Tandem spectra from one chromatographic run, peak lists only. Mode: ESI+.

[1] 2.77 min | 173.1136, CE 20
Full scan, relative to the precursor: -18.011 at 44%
67.0552: 100.00
109.1025: 93.70

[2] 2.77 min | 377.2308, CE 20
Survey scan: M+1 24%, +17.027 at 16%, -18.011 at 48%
67.0545: 21.55
69.0705: 35.21
71.0494: 26.22
79.0547: 33.72
81.0707: 44.75
91.0547: 25.49
93.0702: 33.50
95.0863: 46.80
105.0706: 24.38
107.0492: 74.71
109.0654: 100.00
119.0856: 20.15
137.0959: 49.58
143.0698: 19.90
149.0961: 22.66
155.1062: 72.51
173.1169: 62.65
215.1258: 31.54
229.1425: 98.29
359.2233: 28.17
375.2164: 34.20
377.2322: 42.70

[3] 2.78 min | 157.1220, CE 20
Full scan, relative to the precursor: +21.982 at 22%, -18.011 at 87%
69.0706: 100.00
84.0815: 71.58
95.0865: 91.06
97.1016: 62.45

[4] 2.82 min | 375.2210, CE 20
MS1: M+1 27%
67.0550: 17.24
69.0700: 27.64
79.0543: 37.13
81.0702: 36.91
91.0546: 27.86
93.0704: 21.74
95.0861: 22.33
99.0450: 19.34
107.0494: 85.94
109.0650: 100.00
119.0861: 22.29
135.0439: 16.78
137.0957: 32.81
147.0793: 18.23
149.0942: 26.51
155.1057: 39.62
161.0948: 24.57
173.1169: 33.76
215.1273: 21.30
229.1420: 67.72
359.2231: 21.95
375.2188: 44.92

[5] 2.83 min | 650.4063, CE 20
87.0446: 6.11
89.0603: 34.55
103.0402: 4.03
103.0760: 10.91
117.0546: 3.52
117.0920: 4.12
133.0852: 28.69
147.1013: 9.33
165.0903: 100.00
177.1115: 10.09
191.1267: 3.77
425.3435: 6.56
443.3514: 36.38
459.3489: 4.54
461.3639: 55.18
462.3678: 3.59
619.3837: 3.88
633.3733: 3.52
641.8898: 12.17
642.3879: 7.48
648.4173: 4.72
650.3989: 25.51

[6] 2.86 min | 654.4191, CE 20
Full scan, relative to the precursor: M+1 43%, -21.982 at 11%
89.0598: 8.99
103.0761: 4.29
133.0856: 7.68
141.0169: 2.56
147.0997: 3.57
165.0902: 100.00
166.0929: 9.11
291.2712: 3.99
415.3628: 3.79
425.3416: 4.56
427.3561: 4.82
443.3531: 31.27
444.3567: 10.59
445.3654: 3.18
459.3480: 2.91
461.3640: 48.05
462.3691: 13.54
463.3726: 2.69
619.3821: 2.71
637.3975: 2.46
652.4103: 4.01
654.4242: 31.47

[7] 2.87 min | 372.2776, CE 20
71.0496: 24.89
79.0541: 24.46
81.0705: 44.92
87.0449: 37.43
91.0548: 31.40
93.0702: 26.29
95.0867: 35.03
99.0444: 100.00
103.0397: 41.16
105.0704: 30.66
107.0504: 35.64
107.0858: 21.13
109.0660: 67.24
115.0397: 32.71
117.0549: 81.45
117.0706: 21.24
119.0855: 33.45
121.1020: 22.16
161.0956: 22.55
301.2169: 50.54
319.2254: 25.81
355.1969: 21.35

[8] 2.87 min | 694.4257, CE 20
87.0443: 11.10
87.0814: 9.44
89.0601: 100.00
101.0600: 11.25
101.0964: 10.23
103.0389: 6.81
103.0757: 24.22
131.0701: 7.10
133.0855: 85.06
134.0885: 9.44
145.1218: 9.14
147.1006: 21.72
159.1377: 6.85
177.1115: 28.91
191.1255: 7.68
205.1413: 9.74
685.9103: 17.99
686.4117: 9.52
692.4391: 8.22
692.4827: 7.92
694.4250: 64.75

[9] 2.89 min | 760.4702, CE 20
87.0446: 19.86
87.0821: 14.06
89.0606: 100.00
101.0598: 15.53
101.0969: 20.75
103.0759: 55.91
115.1118: 12.45
117.0909: 18.60
129.0914: 15.88
133.0855: 80.62
145.1208: 13.49
147.1009: 38.57
159.1377: 14.60
161.1161: 14.27
177.1107: 29.37
191.1274: 32.15
335.2205: 18.40
760.4612: 59.08

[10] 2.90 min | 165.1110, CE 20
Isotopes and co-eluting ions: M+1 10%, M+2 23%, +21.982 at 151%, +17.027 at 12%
89.0591: 100.00

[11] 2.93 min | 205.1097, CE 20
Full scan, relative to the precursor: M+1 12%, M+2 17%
79.0546: 34.25
81.0695: 33.47
95.0862: 54.00
101.0605: 27.27
110.0607: 100.00
111.0439: 33.94
123.0804: 71.09
151.0763: 34.96
169.0864: 33.15
187.0945: 29.86
190.0155: 33.62

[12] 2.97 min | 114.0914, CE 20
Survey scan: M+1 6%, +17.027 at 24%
114.0915: 100.00

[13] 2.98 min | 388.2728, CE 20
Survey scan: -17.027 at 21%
69.0705: 18.85
81.0703: 28.88
91.0546: 28.49
93.0699: 27.91
95.0860: 27.39
101.0601: 19.08
107.0855: 18.85
109.0657: 34.81
111.0445: 34.47
129.0548: 28.27
133.0863: 17.19
133.1005: 14.95
137.0590: 86.08
139.1110: 22.47
155.0692: 100.00
173.0800: 50.93
191.1426: 14.55
299.2020: 27.66
317.2112: 49.00
335.2215: 92.92
337.2377: 16.71
353.2351: 16.13

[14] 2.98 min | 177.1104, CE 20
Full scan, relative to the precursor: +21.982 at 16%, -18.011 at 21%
132.0815: 100.00

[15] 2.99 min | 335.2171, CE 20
67.0545: 39.79
87.0446: 74.61
91.0551: 39.99
93.0703: 49.19
95.0857: 31.05
99.0812: 33.96
105.0711: 42.63
203.1429: 93.80
241.0963: 55.76
255.1141: 80.13
283.1085: 77.98
301.1187: 100.00
315.1975: 31.52
333.2088: 31.62

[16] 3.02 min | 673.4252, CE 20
87.0441: 18.21
89.0601: 100.00
101.0607: 11.91
101.0962: 8.59
103.0392: 9.02
103.0757: 28.22
131.0704: 8.52
133.0856: 67.58
147.1004: 15.95
165.0891: 11.43
177.1107: 21.30
191.1272: 11.51
301.1191: 18.31
425.3429: 10.35
443.3529: 32.13
444.3546: 16.08
461.3629: 35.16
462.3647: 11.63
663.8990: 22.41
664.4023: 17.00
664.9040: 8.72
673.4180: 23.50

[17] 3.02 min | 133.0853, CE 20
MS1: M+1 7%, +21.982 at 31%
86.0968: 100.00

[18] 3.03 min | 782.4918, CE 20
87.0806: 18.98
89.0601: 100.00
101.0605: 16.78
101.0963: 23.07
103.0757: 51.32
129.0899: 13.31
133.0854: 71.97
147.1002: 33.28
161.1169: 13.88
177.1107: 27.51
191.1267: 26.00
205.1436: 17.48

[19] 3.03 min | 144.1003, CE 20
126.0909: 100.00

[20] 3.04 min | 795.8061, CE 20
87.0815: 25.27
89.0603: 100.00
101.0610: 23.30
101.0972: 29.03
103.0760: 66.06
117.0909: 31.13
133.0848: 66.46
147.1016: 60.79
177.1114: 47.73
189.1479: 21.50
191.1277: 37.48

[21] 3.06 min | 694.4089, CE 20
87.0442: 17.32
87.0801: 9.84
89.0603: 100.00
101.0601: 14.38
101.0958: 13.42
103.0396: 10.61
103.0767: 30.15
117.0906: 15.75
133.0854: 93.07
145.1227: 8.63
147.0993: 18.16
161.1162: 9.29
177.1115: 25.15
191.1253: 13.53
301.1193: 14.87
685.9081: 19.38
686.4127: 16.08
686.9122: 8.80
692.4506: 8.94
692.4871: 9.78

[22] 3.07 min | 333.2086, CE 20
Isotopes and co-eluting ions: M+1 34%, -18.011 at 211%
71.0863: 30.88
81.0706: 24.93
87.0448: 34.79
99.0814: 26.15
105.0706: 34.01
107.0494: 26.93
111.0444: 20.53
115.0386: 18.96
133.0648: 22.30
151.1122: 18.77
203.1428: 65.58
219.1005: 49.24
241.0982: 51.81
255.1133: 58.98
283.1072: 47.58
301.1180: 100.00
315.1952: 27.00
333.2095: 28.88

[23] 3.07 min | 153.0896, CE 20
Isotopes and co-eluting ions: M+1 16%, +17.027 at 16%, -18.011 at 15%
109.0763: 100.00

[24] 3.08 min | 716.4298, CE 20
73.0643: 8.25
87.0453: 17.68
87.0804: 9.64
89.0603: 100.00
101.0609: 9.72
101.0965: 12.30
103.0760: 44.75
115.1112: 8.94
117.0921: 10.36
133.0858: 78.71
145.1215: 9.72
147.1010: 25.24
159.1386: 8.63
161.1163: 8.19
177.1116: 19.64
191.1281: 14.14
205.1438: 8.50
707.9286: 18.95
708.4222: 9.59
716.4398: 63.18

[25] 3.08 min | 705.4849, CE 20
87.0446: 16.48
89.0603: 100.00
101.0609: 15.30
101.0963: 17.58
103.0760: 68.60
115.1113: 16.81
117.0914: 17.03
131.1056: 14.58
133.0854: 60.89
147.1013: 55.22
177.1116: 25.22
191.1270: 21.63

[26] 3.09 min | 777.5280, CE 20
87.0439: 19.97
87.0806: 19.67
89.0602: 100.00
101.0612: 24.65
101.0969: 21.28
103.0761: 41.99
129.0911: 17.31
131.1070: 15.54
133.0858: 87.45
145.1222: 20.37
147.1000: 41.24
159.1379: 17.46
177.1116: 28.61
191.1272: 24.00
205.1417: 15.49
235.1553: 17.55
351.2171: 16.65

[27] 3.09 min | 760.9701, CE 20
87.0812: 30.37
89.0600: 100.00
101.0602: 23.14
103.0759: 55.57
115.1116: 14.44
117.0900: 21.22
129.0897: 14.62
133.0860: 94.24
147.1008: 55.27
177.1114: 30.49
191.1268: 29.57
301.1200: 15.73
760.9686: 52.10

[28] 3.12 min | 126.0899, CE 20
125.0705: 100.00
126.0914: 98.73

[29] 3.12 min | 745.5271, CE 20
73.0655: 14.48
87.0813: 18.29
89.0602: 100.00
101.0968: 21.44
103.0757: 74.80
117.0902: 16.27
133.0850: 68.02
145.1213: 17.53
147.1012: 44.19
159.1367: 18.70
177.1110: 27.25
191.1273: 28.81
205.1420: 18.47

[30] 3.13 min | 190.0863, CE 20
110.0602: 16.55
128.1062: 52.34
130.0652: 100.00
131.0694: 14.36

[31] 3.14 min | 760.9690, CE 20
73.0290: 12.72
87.0442: 16.63
87.0813: 12.44
89.0598: 100.00
90.0637: 9.12
103.0762: 35.45
117.0911: 10.50
133.0854: 51.42
147.1005: 30.00
159.1355: 9.57
161.1156: 11.90
177.1109: 21.75
191.1269: 25.66
249.1698: 9.49
751.9504: 12.85
759.2839: 10.22
760.9666: 32.08

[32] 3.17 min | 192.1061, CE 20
89.0605: 34.64
128.1065: 100.00
130.0646: 32.96
131.0696: 15.58

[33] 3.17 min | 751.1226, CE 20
85.0656: 13.57
87.0437: 13.75
87.0813: 15.17
89.0599: 100.00
101.0602: 12.78
101.0959: 17.41
103.0407: 12.35
103.0754: 50.78
117.0915: 14.33
129.0901: 15.49
133.0854: 70.31
145.1226: 14.45
147.1008: 34.81
159.1385: 14.50
161.1154: 15.58
177.1111: 24.57
191.1260: 21.79
205.1427: 21.23
748.5044: 13.94
749.5063: 17.20

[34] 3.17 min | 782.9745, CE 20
87.0446: 11.38
87.0806: 17.90
89.0599: 100.00
101.0604: 15.10
101.0970: 16.77
103.0759: 37.94
115.1113: 15.78
129.0903: 11.75
133.0856: 90.92
145.1214: 13.21
147.1004: 35.79
159.1379: 11.32
161.1162: 12.29
177.1115: 20.19
191.1259: 23.57
205.1426: 15.49
357.2760: 19.53
782.9775: 36.16

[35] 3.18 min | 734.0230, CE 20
73.0287: 15.03
87.0448: 18.69
87.0800: 16.60
89.0600: 100.00
101.0600: 23.67
103.0758: 49.32
117.0909: 12.87
129.0903: 12.99
133.0857: 65.19
147.1003: 56.49
159.1375: 16.04
177.1113: 27.12
191.1284: 23.32
301.1180: 13.66
729.9337: 13.34

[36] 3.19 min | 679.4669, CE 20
85.0655: 17.13
89.0602: 100.00
101.0609: 18.18
103.0761: 53.42
133.0852: 58.94
147.1000: 38.50
177.1106: 18.44
191.1261: 21.91
205.1411: 18.44
607.4027: 19.17
663.4572: 76.76
664.4610: 45.39

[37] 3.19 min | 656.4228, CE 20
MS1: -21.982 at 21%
89.0599: 12.87
103.0760: 6.25
133.0857: 7.22
147.1011: 4.47
165.0902: 100.00
166.0934: 11.18
177.1121: 4.32
191.1258: 4.99
205.1210: 3.39
291.2706: 4.17
415.3572: 4.79
425.3433: 14.27
426.3457: 3.34
427.3571: 10.94
428.3625: 3.57
443.3526: 40.09
444.3565: 12.65
445.3652: 8.12
461.3637: 44.95
462.3668: 14.29
637.3927: 3.35
654.4227: 24.32

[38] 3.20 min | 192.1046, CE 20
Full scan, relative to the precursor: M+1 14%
89.0599: 32.40
128.1066: 100.00
129.1096: 12.05
130.0647: 26.46

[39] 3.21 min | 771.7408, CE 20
87.0440: 17.33
89.0599: 100.00
101.0601: 23.85
101.0966: 20.12
103.0760: 45.58
115.1126: 15.49
117.0909: 16.30
133.0853: 77.64
147.1000: 39.97
159.1371: 21.50
177.1115: 26.42
191.1248: 20.92
333.1423: 15.31

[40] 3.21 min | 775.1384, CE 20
87.0814: 17.48
89.0601: 100.00
101.0601: 21.30
101.0957: 19.42
103.0758: 49.10
115.1111: 19.19
133.0848: 89.60
147.1005: 44.41
177.1114: 25.90
191.1271: 28.98
205.1406: 20.96

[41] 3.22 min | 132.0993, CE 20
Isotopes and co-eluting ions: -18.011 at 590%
86.0971: 100.00

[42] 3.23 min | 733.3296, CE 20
87.0445: 22.23
87.0808: 17.76
89.0599: 100.00
101.0595: 13.89
101.0973: 19.04
103.0761: 44.87
115.1115: 20.29
117.0902: 18.19
129.0891: 13.07
131.1062: 13.57
133.0849: 55.57
145.1204: 13.61
147.1013: 39.11
161.1163: 15.32
177.1124: 29.17
191.1268: 24.13
205.1422: 15.87
235.1541: 12.49

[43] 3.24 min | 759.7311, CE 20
73.0291: 16.37
85.0665: 10.93
87.0444: 18.85
87.0804: 15.19
89.0598: 100.00
101.0603: 21.72
101.0961: 14.03
103.0759: 46.73
115.1117: 19.17
117.0908: 12.25
131.1071: 16.69
133.0853: 69.87
145.1223: 15.64
147.1012: 38.01
161.1158: 13.09
177.1117: 25.56
191.1269: 20.70
205.1432: 13.72
751.9531: 13.78
752.4520: 11.38

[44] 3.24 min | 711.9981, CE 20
87.0447: 11.98
87.0809: 17.93
89.0599: 100.00
101.0595: 18.15
103.0757: 46.83
115.1129: 15.92
129.0906: 15.01
133.0848: 78.42
147.0999: 36.35
159.1370: 15.73
177.1106: 25.88
191.1270: 27.08
205.1414: 18.20

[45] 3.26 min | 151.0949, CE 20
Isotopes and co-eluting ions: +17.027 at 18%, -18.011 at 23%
95.0607: 100.00

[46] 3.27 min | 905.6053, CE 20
89.0599: 7.75
333.1465: 4.61
625.5250: 4.96
626.5259: 7.27
627.5355: 100.00
628.5382: 46.36
629.5494: 27.81
630.5555: 8.29
887.5650: 10.93
888.5577: 5.56
889.5748: 5.52

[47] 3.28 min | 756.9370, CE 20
73.0288: 14.81
87.0441: 22.33
87.0801: 16.88
89.0602: 100.00
101.0598: 14.66
101.0973: 21.57
103.0759: 36.38
133.0847: 74.90
145.1224: 14.77
147.1018: 45.21
159.1378: 11.68
177.1119: 28.17
191.1270: 21.80
205.1435: 13.90
235.1550: 11.82
333.1459: 11.63

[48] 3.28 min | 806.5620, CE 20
87.0431: 20.45
87.0806: 20.50
89.0598: 100.00
101.0603: 19.91
101.0959: 16.99
103.0757: 47.53
133.0856: 59.42
145.1208: 16.88
147.1010: 27.98
177.1107: 34.03
191.1266: 28.61
205.1446: 17.74
393.2391: 18.69
804.4937: 39.36
804.9945: 35.79
806.5676: 19.75

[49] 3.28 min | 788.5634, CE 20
73.0645: 19.85
87.0440: 20.90
87.0811: 21.36
89.0600: 100.00
103.0760: 57.03
115.1116: 22.88
117.0909: 16.15
133.0857: 76.22
147.1011: 38.99
159.1371: 20.32
177.1115: 26.64
191.1282: 34.28
205.1436: 25.63
333.1447: 54.20

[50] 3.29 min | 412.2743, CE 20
93.0695: 22.33
107.0862: 24.54
109.1025: 24.06
119.0862: 28.96
357.2800: 100.00
358.2830: 34.69

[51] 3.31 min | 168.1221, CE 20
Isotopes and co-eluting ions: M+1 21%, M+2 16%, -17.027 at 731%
79.0548: 10.68
89.0603: 100.00
107.0705: 7.77
133.0848: 8.97
151.0963: 30.35
153.0893: 8.01

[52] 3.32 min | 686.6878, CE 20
87.0447: 24.26
87.0808: 18.62
89.0602: 100.00
101.0961: 24.43
103.0758: 55.52
133.0854: 59.03
147.1005: 43.48
161.1158: 23.29
177.1136: 27.25
191.1280: 28.03
205.1430: 18.33
333.1456: 24.37
457.3316: 24.43

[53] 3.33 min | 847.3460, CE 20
87.0814: 33.33
89.0601: 100.00
101.0959: 30.47
103.0753: 59.13
117.0903: 26.61
133.0858: 48.88
147.1008: 50.39
177.1110: 30.81
185.1263: 58.11
191.1276: 41.72
333.1461: 95.46
334.1477: 27.29
575.5042: 57.86

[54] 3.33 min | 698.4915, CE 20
87.0442: 18.03
87.0811: 20.56
89.0602: 100.00
101.0603: 17.57
101.0963: 22.28
103.0764: 64.89
129.0903: 18.08
133.0850: 81.93
145.1217: 18.27
147.1012: 36.11
177.1115: 23.14
191.1275: 35.03
333.1441: 33.76
698.5018: 17.57

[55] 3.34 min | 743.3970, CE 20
73.0290: 11.74
73.0647: 9.18
87.0442: 9.90
87.0811: 11.05
89.0604: 56.45
101.0602: 12.59
101.0964: 13.56
103.0756: 32.86
131.1067: 10.66
133.0857: 41.11
145.1219: 8.87
147.1006: 30.05
177.1114: 16.17
191.1264: 16.56
205.1446: 10.77
333.1449: 100.00
334.1494: 22.49

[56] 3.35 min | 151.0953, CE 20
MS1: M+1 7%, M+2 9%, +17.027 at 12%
89.0600: 100.00

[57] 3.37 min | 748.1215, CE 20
85.0648: 15.80
87.0448: 13.89
89.0604: 100.00
101.0603: 16.30
101.0969: 19.91
103.0760: 49.90
115.1107: 12.18
133.0854: 59.42
145.1224: 11.99
147.1008: 40.45
177.1106: 22.73
191.1270: 23.45
315.1359: 14.58
333.1454: 57.47
334.1493: 13.51

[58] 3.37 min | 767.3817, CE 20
73.0659: 4.18
87.0447: 5.99
87.0809: 6.92
89.0599: 29.88
101.0606: 6.63
101.0964: 4.40
103.0755: 14.84
115.1119: 4.14
133.0858: 19.54
145.1210: 4.00
147.1009: 11.51
159.1374: 3.63
161.1151: 5.26
177.1096: 6.87
191.1267: 6.40
205.1415: 4.93
249.1689: 3.69
333.1454: 100.00
334.1466: 18.27
335.1490: 3.59

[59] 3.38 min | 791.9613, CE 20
87.0444: 10.74
89.0606: 44.95
101.0604: 7.51
101.0962: 7.86
103.0759: 31.15
115.1116: 7.40
133.0854: 31.08
145.1210: 9.77
147.1007: 15.84
159.1384: 10.86
177.1121: 8.45
191.1264: 13.22
203.1629: 8.65
205.1430: 8.74
333.1459: 100.00
334.1485: 20.56

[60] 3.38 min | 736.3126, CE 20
73.0295: 14.14
87.0442: 23.38
87.0814: 10.27
89.0603: 100.00
101.0597: 13.13
101.0959: 17.33
103.0758: 43.46
115.1109: 12.71
133.0850: 69.58
145.1202: 15.21
147.1007: 28.05
159.1358: 13.23
161.1150: 10.50
177.1114: 25.81
191.1270: 16.04
235.1535: 10.84
333.1447: 37.94
733.5226: 10.71
734.0156: 10.30
734.5002: 11.30

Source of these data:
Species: Homo sapiens
MS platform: Bruker Impact II QqTOF
Study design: Serum metabolomics of adults with NAFLD-related cirrhosis, grouped as compensated or decompensated at baseline. The study asks whether serum metabolic signatures support gut microbial signatures of hepatic decompensation.
This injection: method: HILIC; SeQuant ZIC-pHILIC Column; Bruker Impact II QqTOF; material: serum; clinical group: compensated NAFLD-related cirrhosis; chromatography: HILIC; SeQuant ZIC-pHILIC Column
Project: Cirrhosis-related metabolomics study
Accession: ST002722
